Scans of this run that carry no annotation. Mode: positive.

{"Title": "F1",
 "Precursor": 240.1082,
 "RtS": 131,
 "mz_array": [59.050, 86.033, 93.038, 97.049, 98.956, 98.970, 98.979, 110.029, 152.049, 204.103],
 "intensity_array": [50, 50, 50, 50, 50, 50, 100, 100, 100, 100]}

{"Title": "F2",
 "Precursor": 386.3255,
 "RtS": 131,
 "mz_array": [85.021, 130.062, 144.100, 350.283, 386.329],
 "intensity_array": [100, 100, 100, 100, 100]}

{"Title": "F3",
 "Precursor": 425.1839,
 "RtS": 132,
 "mz_array": [59.060, 133.077, 160.038, 322.260],
 "intensity_array": [100, 33, 67, 33]}

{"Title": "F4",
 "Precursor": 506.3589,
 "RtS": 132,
 "mz_array": [104.105, 133.079, 181.019, 184.070, 506.353],
 "intensity_array": [67, 67, 33, 33, 100]}

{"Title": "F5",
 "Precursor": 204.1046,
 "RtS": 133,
 "mz_array": [56.044, 58.993, 69.074, 79.056, 84.043, 86.991, 130.067, 132.037, 133.047, 159.056],
 "intensity_array": [33, 67, 33, 33, 67, 67, 67, 67, 100, 67]}

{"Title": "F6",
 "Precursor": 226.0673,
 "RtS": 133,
 "mz_array": [69.068, 70.067, 77.948, 83.082, 91.053, 105.032, 107.048],
 "intensity_array": [50, 50, 50, 50, 100, 50, 100]}

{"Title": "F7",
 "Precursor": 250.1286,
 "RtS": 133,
 "mz_array": [68.047, 72.042, 84.043, 96.044, 98.056, 100.075, 101.063, 126.062, 136.062, 138.051],
 "intensity_array": [33, 33, 100, 33, 33, 33, 67, 33, 67, 67]}

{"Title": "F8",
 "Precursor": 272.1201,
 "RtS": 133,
 "mz_array": [62.062, 70.063, 77.038, 93.068, 109.083, 123.031, 123.056, 133.102, 150.976, 230.139],
 "intensity_array": [67, 67, 33, 100, 33, 33, 33, 67, 33, 67]}

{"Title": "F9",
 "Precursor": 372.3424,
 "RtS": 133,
 "mz_array": [60.078, 85.026, 97.097, 144.104, 211.201, 269.247, 283.259, 313.238, 326.271, 372.346],
 "intensity_array": [50, 100, 25, 25, 25, 25, 50, 25, 50, 25]}

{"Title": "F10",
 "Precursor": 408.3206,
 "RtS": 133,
 "mz_array": [89.062, 133.087, 149.019, 184.062, 195.115],
 "intensity_array": [100, 50, 50, 50, 50]}

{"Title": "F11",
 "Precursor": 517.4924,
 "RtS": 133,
 "mz_array": [224.223, 224.240, 244.217, 272.267, 300.285],
 "intensity_array": [33, 33, 33, 100, 33]}

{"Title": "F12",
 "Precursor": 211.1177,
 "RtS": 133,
 "mz_array": [43.019, 57.075, 77.033, 81.048, 122.065, 123.066, 123.076, 139.088, 139.098, 165.107],
 "intensity_array": [13, 26, 13, 100, 39, 13, 13, 13, 13, 26]}

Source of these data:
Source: Homo sapiens
Acquired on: ABI Sciex 6600 TripleTOF
Sample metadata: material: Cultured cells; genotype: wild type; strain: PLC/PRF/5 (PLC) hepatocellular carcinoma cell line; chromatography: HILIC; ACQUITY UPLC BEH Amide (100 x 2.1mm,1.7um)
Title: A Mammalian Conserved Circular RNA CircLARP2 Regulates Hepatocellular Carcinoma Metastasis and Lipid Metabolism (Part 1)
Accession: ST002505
